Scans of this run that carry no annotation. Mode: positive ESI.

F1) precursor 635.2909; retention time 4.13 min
#mass/charge	abundance
632.278	9
629.263	13
615.299	13
613.294	13
592.304	8
591.305	21
514.231	12
513.218	34
512.215	92
510.194	10
506.200	14
468.226	14
466.231	11
389.145	27
388.133	34
387.129	100
365.150	12
345.150	17
344.168	10
343.164	28
343.140	30
180.104	8

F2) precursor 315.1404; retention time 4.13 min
#mass/charge	abundance
263.111	4
262.106	7
255.107	4
254.069	3
253.088	8
236.060	8
225.089	5
210.130	4
209.097	4
209.072	4
200.065	12
191.063	3
155.040	3
127.094	9
126.090	64
125.083	100
124.076	80
110.061	42
108.082	5
96.080	9
83.087	6
81.062	4

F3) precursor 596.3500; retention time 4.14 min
#mass/charge	abundance
594.336	14
593.330	37
471.262	1
470.260	6
469.255	19
468.248	20
467.238	2
346.176	5
345.174	39
344.172	100
343.166	45
325.155	1
285.160	1
271.146	1

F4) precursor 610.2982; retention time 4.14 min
#mass/charge	abundance
608.303	4
594.335	9
593.327	19
592.321	43
591.321	100
569.308	11
524.208	5
507.197	5
506.200	16
491.237	10
490.231	42
489.225	16
468.237	3
467.240	7
466.229	10
366.153	16
365.148	57
344.170	8
343.167	32
325.154	10
313.148	4
303.167	5

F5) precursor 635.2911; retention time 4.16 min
#mass/charge	abundance
633.281	9
632.275	8
615.273	13
592.312	9
591.320	24
528.186	7
514.222	15
513.220	21
512.214	73
511.201	12
508.211	7
469.228	8
468.223	17
390.144	8
389.144	24
388.139	29
387.130	100
365.148	14
345.155	17
344.139	8
343.159	30
180.103	14

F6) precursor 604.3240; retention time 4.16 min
#mass/charge	abundance
588.292	7
587.283	6
465.212	6
464.219	16
463.208	17
462.204	21
419.221	7
390.184	6
344.161	11
343.161	14
305.148	6
285.255	31
283.146	6
205.090	13
204.087	100
186.077	32
168.066	38
144.066	31
138.055	72
126.054	34
84.044	6
81.068	5

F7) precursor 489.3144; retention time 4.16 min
#mass/charge	abundance
486.274	5
403.098	7
396.331	6
378.090	4
352.118	6
277.121	6
274.150	5
261.159	30
243.170	7
237.145	5
235.169	4
234.169	20
233.165	100
229.155	17
182.082	5
180.102	18
124.075	5
120.081	49
117.076	6
116.070	51
86.097	37
70.065	12

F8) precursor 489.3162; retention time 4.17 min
#mass/charge	abundance
431.121	6
403.703	5
399.126	9
349.128	7
344.166	8
336.113	5
262.166	6
261.162	30
243.169	9
234.169	30
233.165	100
230.156	5
229.152	15
180.107	20
148.118	5
138.095	6
136.076	6
121.084	17
120.081	54
117.075	10
116.070	41
86.097	51

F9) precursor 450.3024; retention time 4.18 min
#mass/charge	abundance
450.302	2
432.341	4
431.333	22
430.331	100
413.321	2
404.298	3
383.297	2
324.150	2
293.213	2
273.220	5
255.213	2
180.102	5
166.086	1
161.129	2
156.102	2
156.077	3
147.116	2
140.107	3
128.072	20
110.071	7
109.100	2
100.076	2

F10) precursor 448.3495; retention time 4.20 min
#mass/charge	abundance
432.336	4
431.336	32
430.332	100
412.320	2
404.289	2
383.290	1
273.220	5
255.209	5
213.164	2
180.100	1
161.132	7
159.118	1
156.103	4
145.102	2
140.107	4
133.101	1
128.071	38
110.067	4
107.086	2
100.076	4
95.085	1
82.066	2

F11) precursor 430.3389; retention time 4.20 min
#mass/charge	abundance
375.200	14
371.178	14
321.043	17
308.111	14
305.124	14
293.215	19
273.218	22
262.890	15
247.108	12
246.112	13
198.023	11
161.135	25
161.097	13
128.070	100
122.096	12
121.066	17
100.077	12
83.089	14
81.034	18

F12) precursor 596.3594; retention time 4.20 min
#mass/charge	abundance
594.329	12
593.332	36
472.280	2
471.260	5
470.262	36
469.253	17
468.247	19
467.240	2
346.180	7
345.175	58
344.171	100
343.166	37
303.169	2
302.154	2
285.160	1
283.139	1
269.137	1
189.040	1
180.100	3
166.087	2
133.086	2
70.066	1

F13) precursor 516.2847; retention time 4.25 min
#mass/charge	abundance
457.154	6
405.104	6
397.334	29
396.326	100
301.150	7
294.103	7
181.103	9
180.103	28
159.118	8
153.059	6
98.096	8

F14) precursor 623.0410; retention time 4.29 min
#mass/charge	abundance
590.304	5
589.301	13
559.020	5
558.019	29
541.009	12
540.006	100
477.988	34
475.994	17
467.231	6
466.235	17
465.223	26
464.219	25
457.982	5
455.987	15
421.236	8
415.973	10
413.975	14
393.972	17
374.179	9
373.177	39
351.964	6
331.954	9

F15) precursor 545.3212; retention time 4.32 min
#mass/charge	abundance
545.317	15
543.343	5
454.498	5
443.507	5
428.280	4
423.190	7
422.240	27
421.238	100
420.227	17
420.183	5
419.217	13
418.203	9
406.216	15
404.204	5
353.251	6
335.233	4
329.211	4
298.164	35
297.161	30
296.151	4
293.128	5
271.145	16

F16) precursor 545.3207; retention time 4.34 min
#mass/charge	abundance
543.304	20
494.018	4
428.275	6
422.237	22
421.234	100
420.228	35
419.220	56
418.214	14
407.232	6
406.219	12
405.195	4
404.197	13
307.142	5
299.171	7
298.162	20
297.161	44
275.153	4
272.145	4
271.144	33
180.108	4
151.120	4
151.077	4

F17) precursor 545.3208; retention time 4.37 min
#mass/charge	abundance
545.315	15
444.103	4
424.093	5
423.246	6
422.241	34
421.235	56
420.230	44
419.220	100
418.212	28
406.212	20
405.204	6
404.196	10
299.168	8
298.169	40
297.159	51
272.149	11
271.146	19
238.122	6
179.847	5
166.087	10
110.073	6

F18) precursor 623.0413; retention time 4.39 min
#mass/charge	abundance
558.017	35
541.008	15
540.006	100
478.985	6
477.990	37
475.994	23
457.986	6
455.988	18
415.972	15
413.977	15
395.971	6
393.971	20
351.963	9
331.954	6
289.939	5
125.992	5

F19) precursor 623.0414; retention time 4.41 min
#mass/charge	abundance
559.017	7
558.019	31
541.004	9
540.006	100
477.991	32
475.996	10
457.984	5
455.988	14
415.973	10
413.976	10
393.969	15
351.961	8
331.954	8
269.935	6

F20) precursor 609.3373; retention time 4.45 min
#mass/charge	abundance
607.342	3
606.338	3
589.303	3
561.175	2
486.258	2
485.244	3
484.247	9
464.220	3
359.191	5
358.182	6
357.184	9
347.158	2
317.151	5
304.174	6
303.170	51
301.156	4
204.085	3
182.086	2
181.105	15
180.102	100
164.072	3
124.076	5

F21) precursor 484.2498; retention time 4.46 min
#mass/charge	abundance
382.346	7
360.164	26
359.159	100
358.155	33
341.145	7
332.164	8
331.164	45
330.159	8
303.165	7
299.138	7
296.150	6
295.146	7
271.143	20
258.132	9
199.114	7
194.078	7
181.105	7
180.103	17
166.087	10
137.055	8
124.078	7
110.072	7

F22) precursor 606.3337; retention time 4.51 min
#mass/charge	abundance
603.276	5
589.301	5
561.170	4
545.211	6
485.239	5
484.250	13
461.145	5
408.690	4
407.192	4
384.229	4
359.181	4
317.150	8
315.144	4
304.170	7
303.171	51
301.153	8
299.139	9
287.145	5
182.083	5
181.107	8
180.102	100
124.078	9

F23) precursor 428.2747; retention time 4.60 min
#mass/charge	abundance
428.271	12
411.220	10
373.271	9
356.268	23
355.264	100
337.251	7
328.165	4
299.201	4
273.191	4
259.169	5
247.170	5
245.157	7
213.167	8
205.128	3
181.124	5
166.086	4
159.114	6
147.120	7
137.061	5
133.100	6
109.100	4
99.985	4

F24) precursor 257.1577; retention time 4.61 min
#mass/charge	abundance
162.112	77
158.927	6
144.101	26
133.102	7
133.067	7
121.102	9
121.067	8
119.086	33
114.058	6
108.058	7
107.088	7
106.069	6
105.069	40
103.038	14
102.091	7
95.085	7
95.048	7
93.069	8
91.056	7
86.030	6
85.029	100
81.070	18

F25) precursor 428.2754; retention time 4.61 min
#mass/charge	abundance
411.281	8
411.221	16
407.034	7
373.274	17
367.149	10
357.268	8
356.269	33
355.261	100
337.257	13
292.162	7
261.184	7
259.167	8
241.035	7
235.171	7
227.180	7
224.946	7
213.168	8
148.113	11
131.085	9
119.088	7
111.081	7
83.087	9

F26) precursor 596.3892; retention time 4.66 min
#mass/charge	abundance
593.335	18
530.218	17
529.217	24
512.206	44
511.203	70
494.202	26
493.193	75
468.236	24
467.233	15
431.248	51
414.242	23
413.235	58
395.226	33
345.174	14
344.172	18
300.139	19
204.088	75
186.076	38
168.066	35
144.066	22
138.055	100
126.055	33

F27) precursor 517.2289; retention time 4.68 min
#mass/charge	abundance
515.200	23
503.384	3
501.325	4
485.421	3
485.381	4
417.235	4
396.252	7
395.258	16
255.209	3
175.150	3
160.948	4
159.080	3
147.113	6
144.936	5
142.939	100

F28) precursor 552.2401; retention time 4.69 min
#mass/charge	abundance
550.367	8
546.217	8
545.209	27
528.204	17
527.199	100
515.206	5
511.203	18
510.189	18
509.187	32
494.203	8
493.195	13
449.253	6
448.249	28
447.242	83
431.246	7
430.232	6
429.236	40
413.276	6
413.238	27
411.220	29
395.229	15
138.093	7

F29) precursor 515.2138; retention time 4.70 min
#mass/charge	abundance
418.241	4
414.268	5
412.144	4
396.261	9
395.251	15
314.019	4
287.150	5
164.066	4
160.955	4
144.947	5
142.939	100
117.997	4

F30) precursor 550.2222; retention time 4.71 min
#mass/charge	abundance
548.360	5
547.377	9
546.215	8
545.210	32
529.196	9
528.203	26
527.198	77
511.166	6
510.188	9
509.189	25
449.260	7
448.242	24
447.243	100
432.258	5
431.247	7
430.232	10
429.232	35
413.236	20
412.227	6
411.217	20
395.226	9
138.090	6

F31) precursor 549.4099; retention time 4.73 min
#mass/charge	abundance
549.402	100
547.361	5
546.211	4
545.205	7
531.393	6
528.204	6
527.196	30
510.194	6
509.190	14
496.354	6
493.201	3
448.241	6
447.243	24
432.244	4
430.236	4
429.237	7
413.236	9
411.223	6
396.120	3
395.225	3
175.119	3
149.130	4

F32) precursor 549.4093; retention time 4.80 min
#mass/charge	abundance
547.370	21
547.331	20
531.397	50
511.215	22
496.354	65
457.480	20
420.104	21
411.233	24
346.974	19
343.155	20
300.147	20
179.096	22
175.120	100
166.088	21
99.986	25

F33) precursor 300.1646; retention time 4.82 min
#mass/charge	abundance
243.149	33
230.140	9
229.132	12
215.118	25
215.069	9
214.111	6
213.107	8
197.060	10
187.076	9
170.068	8
169.064	77
149.060	6
142.075	10
141.070	100
138.092	12
131.049	18
123.044	31
115.054	12
112.076	20
103.054	12
84.081	6
69.069	7

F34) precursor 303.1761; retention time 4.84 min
#mass/charge	abundance
246.140	10
244.151	15
243.149	100
230.141	12
229.132	19
228.125	28
227.125	14
226.119	11
215.153	13
215.117	70
214.110	31
213.099	20
201.140	10
186.117	14
148.077	18
142.078	12
138.092	14
124.076	51
123.045	80
112.077	26
84.081	13
69.071	10

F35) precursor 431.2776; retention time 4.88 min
#mass/charge	abundance
431.279	4
429.261	100
324.198	4
266.929	4
242.122	4
230.122	4
227.174	4
201.165	5
197.135	4
173.134	4
161.134	6
140.141	4
109.102	6

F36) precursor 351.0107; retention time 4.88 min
#mass/charge	abundance
335.237	63
317.227	67
311.201	20
297.186	56
291.209	19
285.185	45
283.169	18
271.170	100
253.161	57
245.154	75
235.151	56
227.142	54
225.164	57
209.132	69
199.150	30
197.134	19
185.132	34
183.118	27
157.103	40
145.101	44
143.086	52
123.080	18

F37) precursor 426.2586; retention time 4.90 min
#mass/charge	abundance
417.245	9
409.207	10
408.744	10
408.242	20
390.736	6
389.270	13
372.266	8
371.256	42
354.250	23
353.248	100
336.244	12
335.238	33
307.242	5
272.173	7
271.168	13
253.161	10
245.157	6
243.136	6
227.142	7
213.165	8
159.116	6
86.098	6

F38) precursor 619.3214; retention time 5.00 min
#mass/charge	abundance
588.288	4
587.288	4
558.015	25
541.012	8
540.006	100
494.237	6
477.989	34
475.989	14
465.226	3
464.222	5
457.978	5
455.988	22
415.973	13
413.977	7
393.969	20
391.977	3
353.956	3
331.953	10
299.140	9
289.944	7
206.972	3
125.993	5

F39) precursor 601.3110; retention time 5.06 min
#mass/charge	abundance
601.304	30
599.299	12
556.257	19
538.251	16
479.242	29
478.232	50
477.227	91
476.221	100
434.245	15
433.236	16
418.215	15
405.207	8
404.195	36
390.184	17
346.190	9
344.182	22
331.168	10
311.138	12
299.143	11
289.156	23
166.088	13
142.938	8

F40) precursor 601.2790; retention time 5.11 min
#mass/charge	abundance
599.289	3
582.292	3
582.254	3
529.222	2
511.208	2
493.185	4
476.225	4
413.236	2
405.207	3
404.194	2
313.149	3
303.133	11
301.147	8
301.117	3
300.146	23
299.139	100
285.122	12
271.143	3
246.979	3
243.114	8
213.127	2
101.061	3

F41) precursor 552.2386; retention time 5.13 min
#mass/charge	abundance
530.218	20
529.219	35
513.205	7
512.206	31
511.202	100
495.215	7
495.190	7
494.198	26
493.194	98
432.250	11
431.246	29
414.240	32
413.235	79
411.223	6
396.227	13
395.228	65
272.991	6
269.106	6
163.150	7
149.135	8
107.087	7
95.088	7

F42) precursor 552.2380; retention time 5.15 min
#mass/charge	abundance
548.228	5
547.227	14
531.221	6
530.219	21
529.213	65
513.226	5
512.209	17
511.204	100
495.190	6
494.195	15
493.195	61
449.259	7
432.252	13
431.245	29
414.237	24
413.238	78
396.225	11
395.225	52
357.281	4
331.154	4
201.162	5
135.116	4

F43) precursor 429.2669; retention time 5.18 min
#mass/charge	abundance
429.261	100
377.958	3
270.217	2
269.105	4
213.163	3
202.048	2
184.115	3
173.135	2
147.116	3
145.104	3
85.028	4

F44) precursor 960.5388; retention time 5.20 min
#mass/charge	abundance
635.417	8
617.404	9
600.399	10
599.397	24
581.384	9
553.341	5
552.334	8
443.380	6
442.376	31
441.373	100
424.366	27
423.362	81
405.353	11
339.093	13
325.113	6
321.082	9
217.195	6
203.178	7
177.041	7
163.060	27
145.049	8
141.018	9

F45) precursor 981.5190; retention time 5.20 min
#mass/charge	abundance
856.528	23
722.339	23
645.000	37
644.014	100
580.015	24
578.334	24
571.244	22
533.312	24
523.124	40
431.275	29
373.277	63
357.251	30
355.252	27

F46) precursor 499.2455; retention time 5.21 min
#mass/charge	abundance
497.273	8
471.265	5
469.246	6
455.273	8
454.265	13
453.259	100
451.250	4
446.237	7
445.229	9
443.244	4
427.185	7
423.075	6
357.269	7
356.271	4
355.270	11
301.220	4
299.176	4
279.056	14
244.093	4
237.128	4
151.074	4
123.075	5

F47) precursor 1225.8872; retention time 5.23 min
#mass/charge	abundance
820.595	3
819.588	14
818.586	56
817.582	100
801.570	2
800.573	8
799.576	12
782.566	1
781.559	4
392.288	2
391.285	7
375.282	1
374.276	11
373.274	51
356.268	4
355.264	11

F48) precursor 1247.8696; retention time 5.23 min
#mass/charge	abundance
856.529	1
855.527	3
842.574	2
841.569	14
840.569	48
839.564	100
836.610	2
835.614	3
834.608	1
819.585	3
818.584	7
817.580	4
632.910	2
632.412	1
450.289	1
449.290	1
433.281	1
432.286	6
431.278	23
427.324	3
426.322	6
373.273	4

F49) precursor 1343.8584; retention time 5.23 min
#mass/charge	abundance
1247.856	2
842.575	3
841.568	14
840.568	53
839.564	100
431.280	4

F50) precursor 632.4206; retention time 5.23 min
#mass/charge	abundance
629.403	3
623.906	3
614.402	3
483.262	5
465.254	13
447.241	6
437.276	3
431.277	5
428.766	4
428.266	6
419.764	4
419.265	4
410.757	3
410.260	4
401.756	3
401.251	4
374.277	11
373.275	38
357.270	4
356.267	20
355.264	100
337.251	4

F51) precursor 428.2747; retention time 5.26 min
#mass/charge	abundance
411.223	3
393.211	2
374.277	2
373.275	10
357.272	3
356.268	23
355.264	100
337.253	4
319.243	3
261.188	3
259.169	4
254.208	2
245.156	3
241.195	1
227.183	1
227.144	3
221.155	2
213.164	1
199.148	2
165.089	1
159.118	3
147.118	1

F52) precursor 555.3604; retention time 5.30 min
#mass/charge	abundance
449.259	6
447.249	7
431.246	5
413.234	5
359.282	4
358.278	15
357.279	100
340.272	7
339.268	10
321.264	4
317.219	5
275.204	5
247.174	8
243.214	9
221.154	5
215.179	12
201.165	5
195.139	8
180.100	11
136.120	4
131.067	4
99.988	5

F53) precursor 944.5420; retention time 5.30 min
#mass/charge	abundance
631.276	8
618.409	8
600.399	10
599.392	26
581.384	11
443.371	9
442.372	12
441.375	97
425.374	13
424.368	24
423.362	100
235.204	10
232.177	8
219.173	16
217.194	15
203.180	8
163.061	10
159.026	13
147.065	18
141.017	12
129.054	11
85.028	8

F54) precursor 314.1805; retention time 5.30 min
#mass/charge	abundance
258.063	9
240.055	25
224.059	8
222.044	37
204.033	45
198.061	10
197.057	15
180.102	100
178.057	13
170.071	11
169.065	63
166.084	11
142.074	10
141.069	46
138.092	19
131.049	12
124.074	19
121.087	13
120.080	13
112.076	9
106.064	8
103.054	11

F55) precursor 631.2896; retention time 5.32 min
#mass/charge	abundance
631.283	100
587.299	4
568.652	5
526.216	5
524.208	5
509.224	6
508.211	33
506.195	22
464.227	6
462.202	5
453.188	6
452.184	8
382.129	5
377.137	9
366.143	19
365.140	61
359.132	6
348.134	13
347.128	53
341.117	6
330.120	7
329.119	19

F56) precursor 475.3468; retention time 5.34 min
#mass/charge	abundance
475.340	100
473.320	8
472.303	3
467.261	4
450.261	7
449.257	7
439.240	3
432.250	4
431.248	11
414.236	3
413.234	5
396.236	2
395.225	8
303.175	4
279.208	3
243.218	2
225.083	3
180.101	3
135.081	4
133.100	3

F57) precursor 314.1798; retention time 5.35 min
#mass/charge	abundance
258.063	13
240.053	31
224.063	14
222.042	51
206.049	18
204.032	33
197.059	17
196.065	14
181.107	10
180.102	100
179.093	8
169.064	10
166.091	13
162.093	9
141.070	23
138.089	14
125.085	9
124.075	22
121.088	25
120.084	12
106.065	11
96.082	13

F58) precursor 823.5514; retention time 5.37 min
#mass/charge	abundance
823.539	100
806.535	11
805.523	13
789.512	4
788.530	5
787.516	11
770.508	4
485.274	4
469.274	3
468.271	19
467.269	82
451.264	4
450.262	12
449.259	43
433.250	3
432.251	12
431.248	36
414.245	3
413.237	13
358.283	14
357.280	42
303.168	4

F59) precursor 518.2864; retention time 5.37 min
#mass/charge	abundance
516.333	2
495.266	2
490.294	2
485.277	3
469.274	5
468.274	28
467.267	95
451.260	6
450.263	19
449.258	77
433.253	6
432.249	26
431.247	100
417.227	2
415.242	4
414.243	14
413.237	53
396.231	10
395.228	25
303.171	4
181.097	1
135.118	1

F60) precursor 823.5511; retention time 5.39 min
#mass/charge	abundance
823.540	100
821.455	27
820.450	84
819.452	96
806.533	8
805.542	18
787.515	8
550.233	6
468.269	37
467.270	91
465.246	7
450.262	18
449.256	95
437.272	8
432.248	18
431.248	76
413.236	23
361.067	10
358.285	9
357.278	25
303.173	20
180.100	7

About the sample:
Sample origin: Homo sapiens
Mass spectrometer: maXis
Preparation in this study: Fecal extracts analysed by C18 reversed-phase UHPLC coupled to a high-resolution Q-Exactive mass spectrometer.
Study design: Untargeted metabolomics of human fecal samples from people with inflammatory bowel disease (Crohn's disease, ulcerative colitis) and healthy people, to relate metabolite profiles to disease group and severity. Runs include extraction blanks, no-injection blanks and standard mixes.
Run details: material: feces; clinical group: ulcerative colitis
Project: IBD Severity Part 2 Human Samples
